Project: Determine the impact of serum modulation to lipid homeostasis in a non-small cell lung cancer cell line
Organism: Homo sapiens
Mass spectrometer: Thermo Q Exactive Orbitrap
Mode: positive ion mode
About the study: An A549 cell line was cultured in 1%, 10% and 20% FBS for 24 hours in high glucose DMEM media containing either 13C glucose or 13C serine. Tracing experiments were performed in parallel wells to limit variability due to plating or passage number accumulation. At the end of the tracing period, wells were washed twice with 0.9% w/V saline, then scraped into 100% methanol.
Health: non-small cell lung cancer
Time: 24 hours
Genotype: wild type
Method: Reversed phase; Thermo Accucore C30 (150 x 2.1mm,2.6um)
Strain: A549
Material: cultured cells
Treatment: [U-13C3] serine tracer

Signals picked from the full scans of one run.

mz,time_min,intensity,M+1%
244.279,17.56,1.8e5,-
992.632,17.56,1.4e5,-
702.542,17.57,5.7e5,-
522.595,17.57,5.3e5,45
536.502,17.57,3.2e5,-
1096.307,17.57,2.5e5,-
454.336,17.57,2.2e5,-
816.503,17.57,1.9e5,-
1163.299,17.57,1.8e5,-
338.216,17.57,1.4e5,-
884.614,17.58,5.7e5,-
839.511,17.58,3.3e5,-
751.570,17.58,2.7e5,-
695.460,17.58,2.3e5,-
518.492,17.58,1.4e5,-
299.199,17.58,1.1e5,-
768.042,17.59,6.5e5,-
623.501,17.59,4.7e5,46
1122.322,17.59,4.2e5,106
1133.312,17.59,4.0e5,117
786.502,17.59,3.9e5,61
1038.804,17.59,2.2e5,-
367.268,17.59,1.4e5,-
1111.322,17.59,1.2e5,-
904.588,17.60,4.4e5,68
572.326,17.60,2.3e5,-
934.630,17.60,1.8e5,-
1146.821,17.61,4.2e5,-
1145.814,17.61,3.6e5,-
816.550,17.61,1.9e5,-
443.339,17.61,1.9e5,-
793.544,17.62,6.5e5,-
1147.831,17.62,5.3e5,-
752.557,17.62,5.3e5,49
1123.325,17.62,4.8e5,-
1170.823,17.62,2.3e5,-
666.497,17.62,1.8e5,-
788.508,17.62,1.6e5,-
928.588,17.63,5.7e5,-
1159.326,17.63,4.9e5,93
1158.322,17.63,4.0e5,-
682.560,17.63,3.8e5,57
1135.831,17.63,3.6e5,77
664.489,17.63,3.2e5,57
1123.828,17.63,2.4e5,-
520.507,17.63,1.8e5,-
749.294,17.63,1.5e5,-
1000.285,17.63,1.3e5,-
1137.337,17.63,1.1e5,-
1146.319,17.64,3.6e5,-
1183.832,17.64,2.0e5,117
872.536,17.64,1.9e5,-
204.921,17.64,1.9e5,-
322.173,17.64,1.1e5,-
204.252,17.64,1.1e5,-
1134.823,17.65,4.9e5,113
1160.336,17.65,4.1e5,114
1148.837,17.65,3.7e5,-
812.518,17.65,3.5e5,44
794.590,17.65,3.2e5,-
794.059,17.65,3.0e5,-
1145.314,17.65,2.9e5,-
818.563,17.65,2.2e5,-
794.548,17.65,1.7e5,-
477.476,17.65,1.2e5,-
590.227,17.65,1.2e5,-
1020.668,17.65,1.1e5,-
686.182,17.65,1.1e5,-
1147.329,17.66,6.9e5,81
796.261,17.66,4.9e5,46
779.540,17.66,4.5e5,84
855.575,17.66,3.7e5,-
793.049,17.66,3.6e5,-
649.517,17.66,3.2e5,-
929.591,17.66,2.8e5,-
1171.328,17.66,2.3e5,137
1136.836,17.66,1.9e5,-
468.388,17.66,1.8e5,-
710.509,17.66,1.7e5,-
249.132,17.66,1.5e5,-
343.294,17.66,1.3e5,-
1158.823,17.67,4.0e5,-
805.051,17.67,2.3e5,-
684.567,17.67,1.7e5,-
906.670,17.67,1.6e5,-
1183.329,17.67,1.6e5,-
512.415,17.67,1.6e5,-
732.799,17.67,1.5e5,-
556.440,17.67,1.2e5,-
615.178,17.67,1.1e5,-
1185.847,17.67,2.2e5,-
1184.334,17.67,2.1e5,-
788.554,17.67,2.0e5,-
705.560,17.68,2.5e5,-
897.620,17.68,2.0e5,-
732.313,17.68,1.0e5,-
1117.802,17.69,1.7e5,-
336.309,17.69,1.6e5,-
650.521,17.69,1.3e5,-
704.210,17.69,1.3e5,-
359.257,17.69,1.3e5,-
581.491,17.70,6.1e5,51
795.067,17.70,5.0e5,-
1134.322,17.70,4.0e5,-
373.097,17.70,1.1e5,-
846.538,17.71,6.3e5,42
925.269,17.71,2.0e5,-
338.143,17.71,1.2e5,-
549.486,17.72,6.8e5,-
712.487,17.72,3.9e5,40
372.099,17.72,1.6e5,-
558.421,17.73,7.0e5,-
753.523,17.73,2.2e5,-
863.559,17.73,1.8e5,-
350.325,17.73,1.6e5,-
636.496,17.73,1.3e5,-
694.519,17.74,1.9e5,-
607.506,17.74,1.6e5,-
615.448,17.74,1.4e5,-
604.536,17.74,1.4e5,-
996.664,17.75,2.1e5,-
1174.350,17.75,1.4e5,-
221.635,17.75,1.2e5,-
399.249,17.75,1.0e5,-
794.594,17.76,6.1e5,-
848.535,17.76,3.4e5,59
607.390,17.76,3.4e5,-
779.574,17.76,3.1e5,-
730.578,17.76,3.0e5,-
550.490,17.76,2.7e5,-
762.410,17.76,2.7e5,-
763.580,17.76,1.6e5,-
322.174,17.76,8.8e4,-
736.582,17.77,3.8e5,71
728.559,17.77,2.1e5,-
624.416,17.77,1.8e5,-
415.035,17.77,1.4e5,-
512.378,17.77,1.4e5,-
663.513,17.77,1.2e5,-
268.977,17.77,1.0e5,-
522.506,17.77,9.5e4,-
839.549,17.78,5.2e5,60
615.178,17.78,3.1e5,-
222.428,17.78,2.4e5,-
893.299,17.78,1.7e5,76
738.500,17.79,6.1e5,52
715.545,17.79,3.2e5,-
848.628,17.79,2.5e5,-
743.069,17.79,1.6e5,-
771.064,17.79,1.6e5,-
731.583,17.79,1.4e5,-
588.352,17.79,1.3e5,-
998.287,17.80,2.1e5,-
322.077,17.80,1.8e5,-
696.475,17.80,1.8e5,-
769.586,17.80,1.3e5,-
593.157,17.80,1.2e5,-
470.259,17.80,9.5e4,-
679.447,17.80,9.4e4,-
342.107,17.81,1.2e5,-
600.506,17.82,7.2e5,21
577.125,17.82,5.1e5,-
892.296,17.82,2.0e5,-
662.510,17.82,1.6e5,-
739.650,17.82,1.5e5,-
519.137,17.82,1.2e5,-
222.430,17.82,9.4e4,-
754.572,17.83,6.4e5,52
788.596,17.83,4.7e5,-
770.060,17.83,3.7e5,-
772.516,17.83,2.7e5,-
931.527,17.83,1.7e5,-
723.568,17.83,1.6e5,-
477.477,17.83,1.2e5,-
285.009,17.83,1.1e5,-
367.268,17.83,1.0e5,-
505.508,17.83,9.4e4,-
444.419,17.84,6.9e5,38
822.540,17.84,3.7e5,-
427.392,17.84,2.5e5,-
409.382,17.84,2.4e5,-
781.050,17.84,1.7e5,-
731.543,17.84,1.4e5,-
489.054,17.84,1.3e5,-
541.290,17.84,1.2e5,-
528.373,17.84,9.2e4,-
617.465,17.85,2.7e5,-
356.068,17.85,2.0e5,-
343.295,17.85,1.8e5,-
704.209,17.85,1.7e5,-
783.069,17.85,1.6e5,-
357.066,17.85,1.5e5,-
779.578,17.85,1.5e5,-
552.272,17.85,1.4e5,-
805.494,17.85,1.2e5,-
319.283,17.85,1.0e5,-
203.580,17.85,8.7e4,-
889.567,17.85,2.9e5,-
805.573,17.85,2.2e5,-
846.537,17.85,1.6e5,-
